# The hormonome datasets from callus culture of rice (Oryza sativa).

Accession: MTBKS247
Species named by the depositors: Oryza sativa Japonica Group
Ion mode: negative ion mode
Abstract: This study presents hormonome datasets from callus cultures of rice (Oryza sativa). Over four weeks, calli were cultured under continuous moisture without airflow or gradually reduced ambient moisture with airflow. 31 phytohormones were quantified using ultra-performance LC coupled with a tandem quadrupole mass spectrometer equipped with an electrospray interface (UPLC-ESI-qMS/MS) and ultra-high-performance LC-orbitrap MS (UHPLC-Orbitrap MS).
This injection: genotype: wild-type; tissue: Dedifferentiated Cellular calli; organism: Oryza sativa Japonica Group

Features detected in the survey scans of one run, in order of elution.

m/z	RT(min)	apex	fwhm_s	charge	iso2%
214.051	16.22	9.7e2	6	-	-
209.021	16.23	1.3e3	5	-	-
208.940	16.24	1.8e3	11	-	-
214.036	16.28	1.0e3	6	-	-
214.153	16.29	2.6e3	9	-	-
209.021	16.31	1.0e3	4	-	-
208.985	16.33	2.0e3	2	-	-
214.063	16.35	1.8e3	22	-	-
209.057	16.39	1.8e3	4	-	-
209.014	16.40	9.5e2	4	-	-
214.088	16.43	2.6e3	9	-	-
209.009	16.45	4.1e3	53	-	-
214.145	16.46	2.2e5	10	-	-
208.985	16.49	1.8e3	9	-	-
214.081	16.52	1.2e3	11	-	-
214.072	16.54	1.7e3	11	-	-
214.036	16.55	1.5e3	5	-	-
214.003	16.57	1.7e3	5	-	-
214.063	16.60	1.8e3	8	-	-
209.005	16.61	6.6e3	149	-	-
209.021	16.61	1.2e3	6	-	-
214.080	16.63	1.2e3	3	-	-
214.003	16.66	1.2e3	3	-	-
208.940	16.67	2.3e3	14	-	-
209.057	16.67	2.1e3	11	-	-
209.046	16.69	8.4e3	149	-	-
214.072	16.70	1.6e3	4	-	-
214.153	16.71	4.2e3	6	-	-
208.985	16.74	1.7e3	15	-	-
209.130	16.74	1.3e3	4	-	-
214.080	16.74	1.2e3	7	-	-
209.014	16.75	1.1e3	4	-	-
209.021	16.76	1.1e3	8	-	-
214.003	16.77	1.8e3	3	-	-
214.063	16.80	1.2e3	7	-	-
214.003	16.87	1.6e3	11	-	-
214.072	16.87	1.3e3	2	-	-
214.036	16.87	1.1e3	3	-	-
209.155	16.89	2.1e4	8	-	-
214.063	16.95	1.3e3	4	-	-
214.072	16.98	1.7e3	6	-	-
208.985	16.99	1.3e3	2	-	-
214.080	16.99	1.5e3	5	-	-
331.131	17.03	7.5e3	7	-	-
331.072	17.06	3.7e3	6	-	-
331.084	17.06	1.5e3	4	-	-
333.100	17.07	2.8e3	11	-	-
333.183	17.08	1.7e4	9	-	-
333.111	17.08	4.3e3	26	-	-
331.177	17.09	2.2e5	18	-	-
331.083	17.14	1.2e3	4	-	-
331.096	17.16	1.7e3	3	-	-
333.120	17.17	4.1e3	11	-	-
331.203	17.20	9.4e3	19	-	-
333.147	17.26	8.5e3	21	-	-
331.249	17.26	2.0e5	5	-	-
331.047	17.27	1.7e3	3	-	-
333.256	17.28	6.6e3	5	-	-
333.229	17.30	4.8e3	12	-	-
333.208	17.34	3.5e4	10	-	-
333.031	17.45	5.0e3	8	-	-
331.214	17.46	4.1e5	8	-	-
331.001	17.46	1.4e4	2	-	-
333.219	17.48	8.3e3	9	-	-
333.245	17.48	6.3e4	11	-	-
331.240	17.49	8.2e6	11	-	-
331.000	17.51	1.5e4	12	-	-
333.156	17.52	1.5e4	50	-	-
333.138	17.53	2.5e4	13	-	-
333.192	17.57	1.1e5	9	-	-
331.141	17.57	2.9e4	15	-	-
331.122	17.58	9.2e3	8	-	-
331.105	17.58	7.8e3	6	-	-
331.159	17.59	1.7e4	8	-	-
333.099	17.59	4.3e3	10	-	-
333.077	17.65	9.2e3	8	-	-
331.223	17.67	2.1e4	6	-	-
331.256	17.69	2.0e4	8	-	-
331.204	17.69	5.7e3	6	-	-
333.208	17.70	1.9e4	13	-	-
331.167	17.74	7.1e3	2	-	-
333.229	17.75	2.5e3	11	-	-
331.104	17.76	6.1e3	4	-	-
331.223	17.83	1.3e4	3	-	-
331.256	17.85	1.0e4	3	-	-
331.132	17.87	6.0e3	6	-	-
331.168	17.90	8.7e3	22	-	-
331.104	17.95	4.5e3	17	-	-
331.204	17.96	7.1e3	18	-	-
333.077	17.96	8.5e3	11	-	-
333.218	17.98	7.6e3	6	-	-
331.054	17.98	1.5e3	6	-	-
331.062	18.00	6.0e3	10	-	-
333.168	18.00	2.1e6	8	-	-
331.096	18.04	3.2e3	12	-	-
333.284	18.09	1.6e3	4	-	-
333.101	18.10	4.4e3	6	-	-
331.192	18.11	5.3e4	9	-	-
333.218	18.11	7.9e3	9	-	-
331.213	18.12	2.9e5	9	-	-
333.184	18.15	4.8e3	5	-	-
333.229	18.15	3.6e3	9	-	-
333.208	18.18	3.2e5	8	-	-
331.249	18.19	2.6e5	8	-	-
333.182	18.25	5.5e3	15	-	-
333.111	18.25	1.9e3	4	-	-
331.177	18.26	1.4e5	15	-	-
333.100	18.30	1.5e3	3	-	-
331.123	18.31	2.7e4	10	-	-
333.101	18.35	2.2e3	3	-	-
331.156	18.36	1.7e4	19	-	-
331.204	18.40	8.6e3	14	-	-
333.111	18.40	2.4e3	6	-	-
333.050	18.41	9.8e2	2	-	-
333.229	18.44	5.3e3	18	-	-
333.083	18.45	2.0e3	3	-	-
331.076	18.47	4.3e3	4	-	-
333.120	18.47	5.4e3	27	-	-
322.130	18.55	6.0e4	7	-	-
328.248	18.60	2.0e3	3	-	-
322.094	18.60	1.6e3	2	-	-
322.115	18.65	1.9e3	3	-	-
322.211	18.65	1.7e3	3	-	-
322.151	18.66	1.9e3	6	-	-
328.157	18.68	3.6e3	11	-	-
322.094	18.68	1.9e3	3	-	-
322.239	18.69	1.6e3	4	-	-
322.139	18.74	2.6e3	7	-	-
322.115	18.75	1.9e3	5	-	-
328.141	18.80	5.8e3	33	-	-
322.094	18.82	2.9e3	8	-	-
328.215	18.84	2.5e4	5	-	-
322.212	18.84	1.7e3	9	-	-
322.139	18.86	1.9e3	9	-	-
328.149	18.87	2.0e3	5	-	-
322.094	18.91	2.2e3	3	-	-
328.104	18.92	1.6e3	3	-	-
322.188	18.93	4.9e3	6	-	-
322.109	18.95	1.9e3	2	-	-
328.112	18.96	1.7e3	2	-	-
328.104	19.00	1.6e3	3	-	-
328.157	19.02	3.9e3	13	-	-
322.203	19.03	8.8e4	8	-	-
328.104	19.07	1.8e3	3	-	-
328.149	19.10	4.5e3	10	-	-
322.130	19.12	6.0e4	10	-	-
328.248	19.14	3.0e3	3	-	-
322.166	19.14	1.9e4	37	-	-
328.242	19.16	9.0e3	4	-	-
328.158	19.17	3.2e3	3	-	-
322.151	19.19	2.7e3	9	-	-
328.222	19.24	1.6e6	13	-	-
322.138	19.26	1.6e3	4	-	-
322.211	19.27	9.8e2	3	-	-
328.168	19.27	2.4e3	3	-	-
322.151	19.29	1.4e3	2	-	-
322.175	19.35	3.0e4	23	-	-
328.214	19.43	1.4e4	3	-	-
322.094	19.44	2.3e3	4	-	-
328.123	19.44	2.4e4	9	-	-
322.130	19.48	3.4e4	10	-	-
328.186	19.49	3.2e4	20	-	-
328.223	19.56	5.9e6	9	-	-
322.203	19.56	1.4e6	9	-	-
322.151	19.59	2.1e3	2	-	-
322.094	19.62	2.7e3	3	-	-
328.140	19.64	5.3e3	3	-	-
322.152	19.65	1.7e3	2	-	-
328.123	19.67	5.2e4	8	-	-
328.177	19.71	9.4e3	14	-	-
328.238	19.71	8.3e3	8	-	-
322.109	19.73	4.0e4	8	-	-
322.094	19.86	1.4e3	4	-	-
328.149	19.88	2.0e3	5	-	-
328.104	19.89	2.0e3	4	-	-
322.151	19.95	1.4e3	3	-	-
322.211	19.97	3.9e3	12	-	-
328.149	20.00	4.1e3	11	-	-
322.094	20.01	1.9e3	4	-	-
322.137	20.06	1.4e4	8	-	-
328.123	20.08	2.0e4	9	-	-
322.094	20.10	1.7e3	5	-	-
328.141	20.16	1.1e4	10	-	-
322.094	20.19	1.9e3	2	-	-
322.188	20.21	5.2e3	8	-	-
322.212	20.22	2.5e3	16	-	-
328.249	20.23	2.4e3	12	-	-
328.203	20.34	1.8e3	2	-	-
328.248	20.42	1.8e3	2	-	-
